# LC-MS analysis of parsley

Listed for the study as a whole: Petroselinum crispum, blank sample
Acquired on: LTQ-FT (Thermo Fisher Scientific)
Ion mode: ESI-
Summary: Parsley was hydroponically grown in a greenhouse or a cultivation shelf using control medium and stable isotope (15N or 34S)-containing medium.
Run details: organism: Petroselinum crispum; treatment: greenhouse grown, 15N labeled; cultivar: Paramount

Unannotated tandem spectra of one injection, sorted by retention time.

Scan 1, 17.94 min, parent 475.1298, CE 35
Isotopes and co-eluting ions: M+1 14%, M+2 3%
strong (>30%): 133.060 341.048 345.181 370.948 384.755 456.952
medium (5-30%): 179.082 281.159 295.071 303.365 310.747 351.050 352.815 357.001 358.876 387.257 398.868 411.018 415.177 429.311 430.865 445.082

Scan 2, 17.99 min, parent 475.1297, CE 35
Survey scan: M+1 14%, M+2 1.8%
strong (>30%): 132.894 341.044 385.089 394.842 414.998 429.096 429.722 457.088
medium (5-30%): 280.948 308.948 312.847 342.654 345.037 355.199 371.015 430.961 439.264 443.261

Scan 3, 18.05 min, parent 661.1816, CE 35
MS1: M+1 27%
strong (>30%): 472.244 630.208
medium (5-30%): 412.249 454.041 471.290 496.271 513.250 514.280 544.528 556.219 585.454 586.134 602.396 629.290 643.373 644.264
weak (<5%): 306.898 317.915 318.970 430.474 436.188 453.266 458.945 464.093 470.124 526.439 567.283 568.250 583.401 587.253 588.317 618.125 619.258 620.222

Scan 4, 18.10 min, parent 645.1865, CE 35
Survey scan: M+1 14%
strong (>30%): 585.241
medium (5-30%): 435.082 453.232 513.218 567.210 603.148
weak (<5%): 321.140 377.312 381.000 390.909 420.895 471.267 525.238 571.235

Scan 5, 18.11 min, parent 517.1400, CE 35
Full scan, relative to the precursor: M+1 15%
strong (>30%): 174.982 176.094 369.882 382.921 474.174 482.426
medium (5-30%): 342.218 413.280 414.226 458.006 498.031 501.399

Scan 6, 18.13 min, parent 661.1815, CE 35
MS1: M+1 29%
strong (>30%): 471.234 585.221 629.265
medium (5-30%): 411.165 453.157 495.107 513.212 567.269 601.214 619.309 643.239
weak (<5%): 435.096 463.221 611.191

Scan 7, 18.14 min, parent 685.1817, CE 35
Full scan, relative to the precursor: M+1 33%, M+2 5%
strong (>30%): 667.082
medium (5-30%): 303.122 345.174 521.217 539.101 581.243 625.182
weak (<5%): 321.021 343.002 363.125

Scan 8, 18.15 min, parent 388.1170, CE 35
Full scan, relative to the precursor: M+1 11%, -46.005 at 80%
strong (>30%): 342.235
medium (5-30%): 341.237

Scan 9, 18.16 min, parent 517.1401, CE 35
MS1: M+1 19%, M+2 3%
strong (>30%): 175.035 295.872 414.376
medium (5-30%): 328.131 419.894 429.118 431.022 488.107 500.098 501.385

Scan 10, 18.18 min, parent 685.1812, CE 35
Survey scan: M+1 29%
strong (>30%): 667.028
medium (5-30%): 302.929 345.204 521.119 538.970 581.236 625.128
weak (<5%): 217.135 321.167 342.977 363.248 643.498

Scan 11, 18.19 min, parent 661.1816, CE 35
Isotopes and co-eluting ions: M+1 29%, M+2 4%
strong (>30%): 471.106 585.290 629.215 643.156
medium (5-30%): 411.134 453.257 495.102 513.182 535.070 567.180 601.236 619.170
weak (<5%): 317.212 318.980 359.231 403.131 429.371 435.072 525.472 549.248 556.937 587.309 611.195 630.244

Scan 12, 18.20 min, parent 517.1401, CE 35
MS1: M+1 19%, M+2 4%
strong (>30%): 175.145 176.199 458.279
medium (5-30%): 342.055 370.211 376.089 387.053 401.711 419.826 474.479 497.953 500.725

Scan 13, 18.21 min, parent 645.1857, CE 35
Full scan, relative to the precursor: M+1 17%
strong (>30%): 513.249 585.265
medium (5-30%): 435.373 453.222 567.143 603.177
weak (<5%): 381.102 403.173 468.901 473.085 481.120 553.290 558.562 613.197

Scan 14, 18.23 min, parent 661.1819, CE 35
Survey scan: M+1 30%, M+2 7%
strong (>30%): 471.202 585.176 629.262
medium (5-30%): 411.268 453.058 495.054 513.166 567.217 601.169 619.173 643.241
weak (<5%): 429.389 435.138 525.490 535.142 611.170 624.884

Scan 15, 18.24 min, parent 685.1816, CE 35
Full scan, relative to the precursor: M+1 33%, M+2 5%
strong (>30%): 667.107
medium (5-30%): 521.106 539.097 581.122 625.201
weak (<5%): 303.165 321.047 344.969 479.176

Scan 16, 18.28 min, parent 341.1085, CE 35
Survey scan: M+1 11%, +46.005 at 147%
strong (>30%): 179.043
medium (5-30%): 112.948 118.992 130.881 142.941 160.918 295.220
weak (<5%): 101.050 149.056 281.099 323.215

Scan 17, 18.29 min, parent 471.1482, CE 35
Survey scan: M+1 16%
strong (>30%): 341.204 424.950
medium (5-30%): 387.040
weak (<5%): 175.122 294.953

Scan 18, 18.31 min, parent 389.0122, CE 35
strong (>30%): 175.029
medium (5-30%): 342.351 343.232
weak (<5%): 114.974 191.066 213.018 345.092 371.090

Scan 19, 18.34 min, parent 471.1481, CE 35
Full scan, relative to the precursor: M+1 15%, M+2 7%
strong (>30%): 341.126 424.944
medium (5-30%): 387.031
weak (<5%): 295.119 453.327

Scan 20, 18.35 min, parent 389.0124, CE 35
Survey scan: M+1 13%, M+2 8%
strong (>30%): 175.039
medium (5-30%): 191.050 342.157 343.055
weak (<5%): 114.953 344.861

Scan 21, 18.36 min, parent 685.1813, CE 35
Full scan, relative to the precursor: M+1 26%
strong (>30%): 522.202 582.189 626.089 667.673 668.284
medium (5-30%): 303.024 304.088 322.143 363.081 364.107 510.150 521.495 539.208 540.091 581.087 625.123
weak (<5%): 199.137 320.926 343.909 344.881 423.234 480.364 552.041 610.132 644.131

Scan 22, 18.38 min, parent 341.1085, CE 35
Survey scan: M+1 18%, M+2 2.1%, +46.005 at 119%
strong (>30%): 178.906
medium (5-30%): 101.056 113.026 118.928 130.912 143.047 160.989 295.250
weak (<5%): 280.998 322.753

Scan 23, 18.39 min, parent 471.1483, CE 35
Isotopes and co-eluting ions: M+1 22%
strong (>30%): 341.190
medium (5-30%): 386.876 424.942
weak (<5%): 295.190 367.026 411.256

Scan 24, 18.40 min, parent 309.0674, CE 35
strong (>30%): 129.056 257.105 275.143 291.077
medium (5-30%): 132.956 145.050 161.087 179.081 181.089 245.041 249.034
weak (<5%): 173.124 174.973 187.066 207.037 215.115 265.125 281.144

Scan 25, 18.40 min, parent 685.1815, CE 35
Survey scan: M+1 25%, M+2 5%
strong (>30%): 668.179
medium (5-30%): 522.232 539.152 539.884 580.931 582.125 625.340 626.229 666.982
weak (<5%): 199.096 217.984 364.168 385.872 479.108 480.334 521.076 552.067 588.104 595.658 621.874

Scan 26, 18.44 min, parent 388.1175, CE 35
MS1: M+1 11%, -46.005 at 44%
strong (>30%): 342.255
medium (5-30%): 174.912 341.021
weak (<5%): 302.791 342.998

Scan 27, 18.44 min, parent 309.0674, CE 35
strong (>30%): 128.982 257.048 275.145 291.083
medium (5-30%): 132.974 145.056 160.979 179.018 181.057 213.145
weak (<5%): 169.125 175.016 237.023 245.236 262.912 281.093

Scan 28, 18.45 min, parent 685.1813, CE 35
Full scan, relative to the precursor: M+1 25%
strong (>30%): 582.110 668.061
medium (5-30%): 303.193 304.354 345.245 346.181 522.289 625.095 626.176 667.291
weak (<5%): 320.937 363.083 521.485 539.272 540.261 587.600 618.704 668.681

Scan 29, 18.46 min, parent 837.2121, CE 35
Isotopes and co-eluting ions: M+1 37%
strong (>30%): 661.350 764.802

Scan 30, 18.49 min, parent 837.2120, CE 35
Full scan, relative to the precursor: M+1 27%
strong (>30%): 495.210 600.821 751.210 777.122
medium (5-30%): 732.896

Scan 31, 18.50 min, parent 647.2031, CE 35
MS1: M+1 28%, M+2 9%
strong (>30%): 265.088 415.135 471.005 587.204 605.320 615.370
medium (5-30%): 246.995 283.265 305.274 391.210 397.290 441.005 511.100 514.682 515.431 529.221 535.826 548.419 555.244 569.159 573.249 604.412
weak (<5%): 200.834 277.112 376.933 420.834 439.115 459.131 467.200 468.401

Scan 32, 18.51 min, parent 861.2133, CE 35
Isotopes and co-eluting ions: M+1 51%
strong (>30%): 647.242 771.023
medium (5-30%): 645.504

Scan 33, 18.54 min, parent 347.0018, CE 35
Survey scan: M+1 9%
strong (>30%): 175.049
medium (5-30%): 132.989
weak (<5%): 115.010 190.985 286.974 329.050

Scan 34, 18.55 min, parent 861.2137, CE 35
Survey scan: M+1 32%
strong (>30%): 647.328
medium (5-30%): 685.329

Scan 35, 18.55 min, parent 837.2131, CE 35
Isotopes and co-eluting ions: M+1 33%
strong (>30%): 635.150 645.041 658.874 677.005

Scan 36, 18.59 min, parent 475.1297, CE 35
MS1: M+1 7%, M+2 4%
strong (>30%): 385.200 428.969 429.734 457.000
medium (5-30%): 174.957 217.185 243.043 257.030 262.913 295.017 328.949 340.169 341.185 344.914 347.036 359.366 369.168 377.115 412.815 415.075 428.089

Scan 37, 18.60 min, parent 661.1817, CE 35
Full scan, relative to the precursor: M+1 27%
strong (>30%): 471.213 472.305 586.294 630.231 644.332
medium (5-30%): 412.036 422.357 453.157 496.336 508.138 513.119 514.249 568.061 576.594 601.529 602.394 612.114 620.258
weak (<5%): 317.896 378.292 404.455 428.941 454.081 486.866 563.518 569.941 587.243 587.952 618.538 629.014

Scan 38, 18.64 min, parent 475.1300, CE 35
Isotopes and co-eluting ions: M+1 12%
strong (>30%): 298.990 359.070 385.078 415.056 429.224 456.917
medium (5-30%): 132.915 138.911 252.743 260.914 295.166 303.091 308.975 313.175 333.139 340.971 345.081 347.104 371.225 390.238 433.259 439.259 445.088

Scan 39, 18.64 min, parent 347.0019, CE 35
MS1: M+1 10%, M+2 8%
strong (>30%): 175.029
medium (5-30%): 132.962
weak (<5%): 114.883 287.076 329.027

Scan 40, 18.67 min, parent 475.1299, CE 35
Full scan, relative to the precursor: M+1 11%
strong (>30%): 281.174 299.101 313.077 320.955 341.008 344.761 347.147 384.954 386.971 429.346 456.913
medium (5-30%): 133.023 259.076 261.053 264.933 285.020 300.951 359.168 372.940 402.952 411.023 413.220 444.967 454.870 459.340
